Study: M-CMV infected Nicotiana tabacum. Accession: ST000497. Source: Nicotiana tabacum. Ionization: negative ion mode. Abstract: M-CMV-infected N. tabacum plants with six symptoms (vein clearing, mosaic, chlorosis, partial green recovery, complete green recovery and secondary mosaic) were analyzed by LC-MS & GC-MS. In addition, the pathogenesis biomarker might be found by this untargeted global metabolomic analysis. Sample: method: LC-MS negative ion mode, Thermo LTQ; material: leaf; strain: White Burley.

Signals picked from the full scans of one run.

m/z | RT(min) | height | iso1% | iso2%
132.1 | 5.54 | 1.0e3 | - | -
902.6 | 5.54 | 5.3e3 | 55 | -
358.6 | 5.54 | 3.8e3 | - | -
725.7 | 5.54 | 2.8e3 | - | -
906.7 | 5.54 | 2.8e3 | - | -
497.4 | 5.54 | 2.3e3 | - | -
383.5 | 5.54 | 1.9e3 | - | -
615.1 | 5.54 | 1.9e3 | - | -
116.1 | 5.54 | 1.0e3 | - | -
251.3 | 5.54 | 8.3e2 | - | -
720.9 | 5.55 | 5.1e3 | - | -
696.8 | 5.55 | 4.7e3 | - | -
931.3 | 5.55 | 2.1e3 | - | -
172.4 | 5.55 | 2.0e3 | - | -
701.7 | 5.56 | 4.6e3 | 61 | -
817.2 | 5.56 | 3.9e3 | - | -
806.5 | 5.56 | 3.4e3 | - | -
382.6 | 5.56 | 3.3e3 | - | -
616.4 | 5.56 | 2.3e3 | - | -
855.5 | 5.56 | 2.0e3 | - | -
658.7 | 5.56 | 1.8e3 | - | -
579.3 | 5.56 | 1.7e3 | - | -
950.6 | 5.56 | 9.4e2 | - | -
876.8 | 5.56 | 4.9e3 | - | -
425.4 | 5.56 | 4.4e3 | - | -
807.6 | 5.56 | 3.7e3 | - | -
968.3 | 5.56 | 1.7e3 | - | -
365.3 | 5.56 | 1.4e3 | - | -
100.0 | 5.56 | 1.1e3 | - | -
714.7 | 5.57 | 3.5e3 | - | -
565.7 | 5.57 | 2.6e3 | - | -
370.6 | 5.57 | 2.5e3 | - | -
324.5 | 5.57 | 8.9e2 | - | -
469.5 | 5.58 | 2.5e3 | - | -
787.6 | 5.58 | 1.9e3 | - | -
387.3 | 5.58 | 1.6e3 | - | -
524.5 | 5.58 | 1.0e3 | - | -
948.8 | 5.58 | 9.4e2 | - | -
749.6 | 5.59 | 3.5e3 | - | -
368.5 | 5.59 | 3.2e3 | - | -
901.4 | 5.59 | 2.0e3 | - | -
881.8 | 5.59 | 1.9e3 | - | -
377.3 | 5.59 | 1.4e3 | - | -
591.8 | 5.59 | 1.3e3 | - | -
880.6 | 5.59 | 1.3e3 | - | -
547.6 | 5.59 | 8.7e2 | - | -
749.3 | 5.59 | 5.2e3 | - | -
669.6 | 5.59 | 4.1e3 | - | -
613.5 | 5.59 | 3.4e3 | - | -
711.6 | 5.59 | 3.4e3 | - | -
888.2 | 5.59 | 2.8e3 | - | -
757.5 | 5.59 | 2.2e3 | - | -
983.5 | 5.59 | 2.0e3 | - | -
549.5 | 5.59 | 1.9e3 | - | -
899.8 | 5.59 | 1.8e3 | - | -
618.8 | 5.59 | 1.4e3 | - | -
85.0 | 5.59 | 1.2e3 | - | -
626.9 | 5.60 | 4.7e3 | 37 | -
804.8 | 5.60 | 3.1e3 | - | -
567.7 | 5.60 | 1.6e3 | - | -
392.4 | 5.60 | 1.6e3 | - | -
114.1 | 5.60 | 1.2e3 | - | -
799.6 | 5.60 | 1.1e3 | - | -
313.4 | 5.61 | 5.0e3 | - | -
578.1 | 5.61 | 3.2e3 | - | -
608.8 | 5.61 | 2.7e3 | - | -
849.2 | 5.61 | 2.7e3 | 35 | -
768.7 | 5.61 | 2.6e3 | - | -
755.7 | 5.61 | 2.2e3 | - | -
462.7 | 5.61 | 2.0e3 | - | -
593.2 | 5.61 | 2.0e3 | - | -
703.8 | 5.61 | 1.8e3 | - | -
952.6 | 5.61 | 1.5e3 | - | -
932.3 | 5.61 | 1.1e3 | - | -
695.4 | 5.62 | 3.8e3 | 63 | -
794.5 | 5.62 | 2.9e3 | 55 | -
824.6 | 5.62 | 2.5e3 | 83 | -
521.6 | 5.62 | 2.5e3 | - | -
823.6 | 5.62 | 2.0e3 | - | -
770.7 | 5.62 | 1.9e3 | - | -
802.8 | 5.62 | 1.7e3 | - | -
881.3 | 5.62 | 1.7e3 | - | -
385.1 | 5.62 | 1.6e3 | - | -
467.6 | 5.62 | 1.4e3 | - | -
341.4 | 5.62 | 3.7e3 | - | -
588.5 | 5.62 | 3.5e3 | - | -
449.6 | 5.62 | 2.9e3 | - | -
864.6 | 5.62 | 2.7e3 | - | -
675.6 | 5.62 | 2.0e3 | - | -
225.2 | 5.62 | 1.5e3 | - | -
619.7 | 5.62 | 1.3e3 | - | -
895.3 | 5.63 | 5.2e3 | - | -
858.1 | 5.63 | 4.8e3 | - | -
372.6 | 5.63 | 4.5e3 | - | -
955.4 | 5.63 | 2.8e3 | - | -
737.6 | 5.63 | 2.6e3 | - | -
501.6 | 5.63 | 2.6e3 | - | -
563.7 | 5.63 | 2.2e3 | - | -
181.1 | 5.63 | 2.1e3 | - | -
778.7 | 5.63 | 2.1e3 | - | -
733.7 | 5.63 | 2.0e3 | - | -
390.2 | 5.63 | 1.3e3 | - | -
132.0 | 5.63 | 8.6e2 | - | -
280.5 | 5.64 | 4.6e3 | - | -
419.5 | 5.64 | 3.9e3 | - | -
617.6 | 5.64 | 2.8e3 | - | -
673.7 | 5.64 | 2.8e3 | - | -
615.5 | 5.64 | 2.4e3 | - | -
990.0 | 5.64 | 2.0e3 | - | -
182.2 | 5.64 | 1.9e3 | - | -
222.3 | 5.64 | 1.3e3 | - | -
512.6 | 5.65 | 3.4e3 | - | -
728.7 | 5.65 | 3.3e3 | 52 | -
363.4 | 5.65 | 2.5e3 | - | -
371.5 | 5.65 | 2.4e3 | - | -
801.7 | 5.65 | 2.1e3 | - | -
578.8 | 5.65 | 1.5e3 | - | -
930.1 | 5.65 | 1.4e3 | - | -
414.0 | 5.65 | 1.2e3 | - | -
921.4 | 5.65 | 1.0e3 | - | -
263.4 | 5.66 | 5.0e3 | - | -
307.4 | 5.66 | 4.9e3 | 32 | -
146.1 | 5.66 | 1.9e3 | - | -
956.9 | 5.66 | 1.8e3 | - | -
892.4 | 5.66 | 1.7e3 | - | -
304.5 | 5.66 | 1.7e3 | - | -
394.5 | 5.66 | 1.5e3 | - | -
425.5 | 5.66 | 1.3e3 | - | -
139.1 | 5.66 | 9.8e2 | - | -
338.6 | 5.66 | 3.8e3 | - | -
692.0 | 5.66 | 3.3e3 | - | -
838.5 | 5.66 | 2.5e3 | - | -
609.4 | 5.66 | 2.3e3 | - | -
226.3 | 5.66 | 2.2e3 | - | -
162.1 | 5.66 | 1.7e3 | - | -
825.7 | 5.66 | 1.7e3 | - | -
214.3 | 5.66 | 1.6e3 | - | -
130.3 | 5.66 | 1.4e3 | - | -
941.8 | 5.67 | 2.6e3 | - | -
891.8 | 5.67 | 2.0e3 | - | -
144.2 | 5.67 | 1.9e3 | - | -
730.8 | 5.67 | 1.8e3 | - | -
381.8 | 5.67 | 1.6e3 | - | -
480.5 | 5.67 | 1.3e3 | - | -
898.4 | 5.67 | 1.2e3 | - | -
421.5 | 5.67 | 1.1e3 | - | -
410.8 | 5.68 | 4.2e3 | - | -
172.4 | 5.68 | 4.0e3 | - | -
506.7 | 5.68 | 2.5e3 | - | -
665.7 | 5.68 | 2.3e3 | - | -
553.5 | 5.68 | 2.2e3 | - | -
610.7 | 5.68 | 2.0e3 | - | -
482.4 | 5.68 | 1.4e3 | - | -
757.8 | 5.68 | 1.3e3 | - | -
642.9 | 5.68 | 1.3e3 | - | -
235.3 | 5.68 | 1.3e3 | - | -
483.4 | 5.68 | 1.0e3 | - | -
250.4 | 5.68 | 8.8e2 | - | -
595.4 | 5.68 | 5.1e3 | - | -
640.6 | 5.68 | 2.0e3 | - | -
84.9 | 5.68 | 1.4e3 | - | -
625.3 | 5.68 | 1.2e3 | - | -
592.8 | 5.68 | 1.0e3 | - | -
631.8 | 5.68 | 9.0e2 | - | -
314.8 | 5.69 | 2.6e3 | - | -
818.6 | 5.70 | 3.1e3 | - | -
537.5 | 5.70 | 2.6e3 | - | -
581.6 | 5.70 | 1.7e3 | - | -
251.3 | 5.70 | 1.0e3 | - | -
511.5 | 5.71 | 4.7e3 | - | -
409.5 | 5.71 | 4.2e3 | - | -
857.3 | 5.71 | 3.7e3 | - | -
372.7 | 5.71 | 3.4e3 | - | -
420.7 | 5.71 | 2.8e3 | - | -
597.5 | 5.71 | 1.9e3 | - | -
641.6 | 5.71 | 1.7e3 | - | -
654.8 | 5.71 | 1.6e3 | - | -
662.9 | 5.71 | 4.8e3 | - | -
666.8 | 5.71 | 3.8e3 | - | -
678.8 | 5.71 | 3.6e3 | - | -
692.7 | 5.71 | 3.4e3 | - | -
400.0 | 5.71 | 3.1e3 | - | -
407.5 | 5.71 | 2.8e3 | - | -
656.5 | 5.71 | 1.9e3 | - | -
727.8 | 5.71 | 1.7e3 | - | -
963.6 | 5.71 | 1.5e3 | - | -
236.4 | 5.71 | 1.3e3 | - | -
265.3 | 5.71 | 1.1e3 | - | -
406.6 | 5.72 | 4.8e3 | - | -
685.6 | 5.72 | 4.2e3 | - | -
815.8 | 5.72 | 3.9e3 | - | -
389.0 | 5.72 | 3.7e3 | 34 | -
371.3 | 5.72 | 2.7e3 | - | -
734.7 | 5.72 | 1.8e3 | - | -
807.5 | 5.72 | 1.7e3 | - | -
905.5 | 5.72 | 1.4e3 | - | -
551.5 | 5.72 | 1.2e3 | - | -
850.2 | 5.72 | 1.1e3 | - | -
977.7 | 5.72 | 6.7e2 | - | -
837.2 | 5.73 | 3.3e3 | - | -
